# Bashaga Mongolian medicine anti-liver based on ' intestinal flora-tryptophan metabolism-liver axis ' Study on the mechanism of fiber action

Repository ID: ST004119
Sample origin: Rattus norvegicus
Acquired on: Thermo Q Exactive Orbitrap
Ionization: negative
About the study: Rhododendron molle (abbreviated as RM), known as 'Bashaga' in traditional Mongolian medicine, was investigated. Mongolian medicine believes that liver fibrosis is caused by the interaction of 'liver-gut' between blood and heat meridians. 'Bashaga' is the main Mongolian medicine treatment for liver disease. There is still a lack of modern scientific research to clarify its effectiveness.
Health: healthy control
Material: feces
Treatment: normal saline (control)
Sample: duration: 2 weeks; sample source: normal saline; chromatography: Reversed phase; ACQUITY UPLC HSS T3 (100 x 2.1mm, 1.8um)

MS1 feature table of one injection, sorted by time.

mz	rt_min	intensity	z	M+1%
552.898	12.38	7.7e4	-	-
187.025	12.38	7.3e4	-	-
505.299	12.38	6.3e4	-	-
197.010	12.38	6.1e4	-	-
150.991	12.38	6.0e4	-	-
645.836	12.38	5.7e4	-	-
397.226	12.38	5.3e4	-	-
519.242	12.38	4.3e4	-	-
237.839	12.38	4.1e4	-	-
136.014	12.38	2.5e4	-	-
249.897	12.38	1.2e4	-	-
169.015	12.41	1.8e5	-	-
453.395	12.41	1.3e5	1	14
560.859	12.41	8.4e4	-	-
161.939	12.41	6.5e4	-	-
118.003	12.41	6.2e4	-	-
506.204	12.41	6.2e4	-	-
362.715	12.41	5.5e4	-	-
605.479	12.41	5.2e4	-	-
109.998	12.41	4.7e4	-	-
236.979	12.41	4.6e4	-	-
869.274	12.41	3.8e4	-	-
230.986	12.45	3.0e4	-	-
383.190	12.48	2.8e5	-	-
578.973	12.48	2.0e5	-	-
724.818	12.48	6.2e4	-	-
114.008	12.48	4.3e4	-	-
580.970	12.52	1.5e5	-	-
235.843	12.52	9.4e4	-	-
582.946	12.52	5.8e4	-	-
163.917	12.52	5.1e4	-	-
809.795	12.52	5.1e4	-	-
175.025	12.52	4.9e4	-	-
151.998	12.52	4.2e4	-	-
145.051	12.52	2.1e4	-	-
467.921	12.52	2.0e4	-	-
209.066	12.52	2.0e4	-	-
680.943	12.52	2.0e4	-	-
157.051	12.52	1.5e4	-	-
249.920	12.55	2.1e5	-	-
118.926	12.55	1.2e5	-	-
378.157	12.55	5.0e4	-	-
402.896	12.55	3.7e4	-	-
165.934	12.59	3.9e5	-	-
409.205	12.59	1.7e5	-	-
177.908	12.59	7.5e4	-	-
145.918	12.59	5.6e4	-	-
220.822	12.59	5.3e4	-	-
166.934	12.59	4.8e4	-	-
150.888	12.59	4.8e4	-	-
226.994	12.59	4.4e4	-	-
487.873	12.59	4.2e4	-	-
598.516	12.59	3.8e4	-	-
326.834	12.63	1.1e5	-	-
261.839	12.66	1.8e5	-	-
909.720	12.66	1.1e5	-	-
626.793	12.66	6.1e4	-	-
994.698	12.66	4.4e4	-	-
147.969	12.66	2.4e4	-	-
236.852	12.66	2.2e4	-	-
569.811	12.70	4.2e5	-	-
654.789	12.70	3.1e5	-	-
739.766	12.70	2.0e5	1	21
118.926	12.70	1.7e5	-	-
218.824	12.70	1.5e5	-	-
824.743	12.70	1.3e5	-	-
237.817	12.70	1.1e5	-	-
737.724	12.70	1.0e5	-	-
203.862	12.70	1.9e4	-	-
526.911	12.70	1.5e4	-	-
511.273	12.73	9.3e4	-	-
598.917	12.77	5.4e4	-	-
187.929	12.77	5.2e4	-	-
106.040	12.80	3.3e5	-	-
232.825	12.80	1.2e5	-	-
822.701	12.80	9.1e4	-	-
215.845	12.80	5.1e4	-	-
550.282	12.80	4.7e4	-	-
130.040	12.80	3.1e4	-	-
236.817	12.84	3.8e5	-	-
235.820	12.84	2.9e5	-	-
253.794	12.84	2.2e5	-	-
200.885	12.84	1.7e5	-	-
637.798	12.84	6.1e4	-	-
329.826	12.84	4.8e4	-	-
100.924	12.84	3.9e4	-	-
992.654	12.84	3.7e4	-	-
482.839	12.84	2.2e4	-	-
408.791	12.91	9.1e4	-	-
